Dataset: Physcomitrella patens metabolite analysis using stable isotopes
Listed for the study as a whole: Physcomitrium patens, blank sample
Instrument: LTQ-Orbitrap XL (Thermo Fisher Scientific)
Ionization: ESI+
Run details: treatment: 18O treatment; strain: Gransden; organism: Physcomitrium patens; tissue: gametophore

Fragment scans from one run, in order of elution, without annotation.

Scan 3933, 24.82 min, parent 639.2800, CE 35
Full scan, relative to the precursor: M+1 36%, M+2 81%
456.328 6%; 458.329 3%; 472.110 2%; 473.400 3%
474.284 12%; 475.251 3%; 476.234 9%; 484.322 8%
502.243 6%; 591.277 14%; 592.579 7%; 593.304 15%
610.481 12%; 611.269 28%; 618.488 6%; 619.432 31%
620.484 31%; 621.275 100%

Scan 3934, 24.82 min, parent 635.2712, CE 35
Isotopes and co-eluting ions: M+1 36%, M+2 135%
398.302 2%; 454.220 6%; 470.241 3%; 472.204 14%
480.292 6%; 498.204 6%; 589.253 23%; 599.274 3%
607.188 24%; 617.233 100%

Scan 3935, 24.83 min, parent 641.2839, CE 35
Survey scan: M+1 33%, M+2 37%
400.369 4%; 458.238 7%; 474.232 6%; 476.253 18%
486.333 9%; 504.272 9%; 591.235 3%; 592.735 7%
593.384 19%; 595.312 10%; 603.279 3%; 611.193 6%
612.364 6%; 613.271 32%; 620.443 8%; 621.242 49%
622.447 27%; 623.269 100%

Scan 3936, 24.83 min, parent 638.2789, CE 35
455.328 4%; 457.273 4%; 472.350 6%; 473.354 6%
474.313 10%; 475.227 11%; 483.176 6%; 500.228 4%
501.187 5%; 590.420 7%; 591.534 10%; 592.336 22%
609.188 15%; 610.207 30%; 617.405 6%; 618.442 16%
619.408 42%; 620.297 100%

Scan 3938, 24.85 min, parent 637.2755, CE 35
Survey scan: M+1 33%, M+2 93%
454.260 8%; 472.179 22%; 473.244 8%; 474.204 12%
482.269 6%; 500.221 8%; 589.267 25%; 590.375 11%
591.268 20%; 592.400 9%; 607.246 27%; 608.449 13%
609.247 23%; 610.340 9%; 617.262 98%; 618.413 54%
619.281 100%; 620.239 28%

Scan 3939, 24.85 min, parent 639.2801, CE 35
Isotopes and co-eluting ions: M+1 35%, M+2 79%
400.268 3%; 456.310 6%; 458.311 4%; 472.284 3%
474.264 15%; 475.455 3%; 476.339 9%; 484.352 7%
502.174 7%; 591.237 18%; 592.260 3%; 593.269 20%
610.398 10%; 611.239 31%; 618.414 4%; 619.222 30%
620.391 23%; 621.261 100%

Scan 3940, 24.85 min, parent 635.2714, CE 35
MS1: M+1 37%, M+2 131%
398.316 3%; 444.331 2%; 454.228 7%; 470.253 4%
472.345 15%; 480.212 6%; 498.169 7%; 589.279 26%
599.269 4%; 607.225 27%; 617.206 100%

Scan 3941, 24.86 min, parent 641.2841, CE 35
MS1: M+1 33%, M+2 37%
458.353 7%; 474.230 6%; 475.327 5%; 476.277 25%
478.196 5%; 486.280 9%; 504.231 9%; 592.503 6%
593.320 29%; 594.433 6%; 595.377 13%; 611.233 6%
612.439 16%; 613.366 37%; 620.374 13%; 621.321 63%
622.454 40%; 623.265 100%

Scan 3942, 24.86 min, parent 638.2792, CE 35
456.266 5%; 472.241 8%; 473.242 6%; 474.227 15%
475.227 14%; 482.269 5%; 483.241 6%; 500.179 7%
501.203 8%; 590.278 8%; 591.477 21%; 592.321 24%
609.218 32%; 610.204 34%; 617.247 10%; 618.487 29%
619.409 82%; 620.241 100%

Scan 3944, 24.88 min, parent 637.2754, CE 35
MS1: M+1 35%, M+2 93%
454.159 8%; 472.125 21%; 473.344 7%; 474.297 11%
482.326 6%; 498.196 6%; 589.225 23%; 590.477 13%
591.368 20%; 592.246 8%; 607.194 25%; 608.399 11%
609.281 26%; 610.246 7%; 617.246 100%; 618.326 36%
619.239 91%; 620.295 30%

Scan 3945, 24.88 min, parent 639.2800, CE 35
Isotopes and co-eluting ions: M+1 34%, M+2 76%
456.242 9%; 458.306 4%; 472.102 4%; 474.281 17%
475.302 3%; 476.304 11%; 484.348 7%; 502.194 9%
590.575 3%; 591.341 22%; 592.317 6%; 593.282 22%
609.148 3%; 610.390 10%; 611.315 36%; 619.204 44%
620.449 30%; 621.280 100%

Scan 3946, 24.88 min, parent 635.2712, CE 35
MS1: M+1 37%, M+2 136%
398.172 3%; 444.316 2%; 454.274 8%; 470.243 5%
472.316 17%; 480.385 4%; 498.208 7%; 589.267 29%
599.285 3%; 606.721 3%; 607.333 26%; 617.203 100%
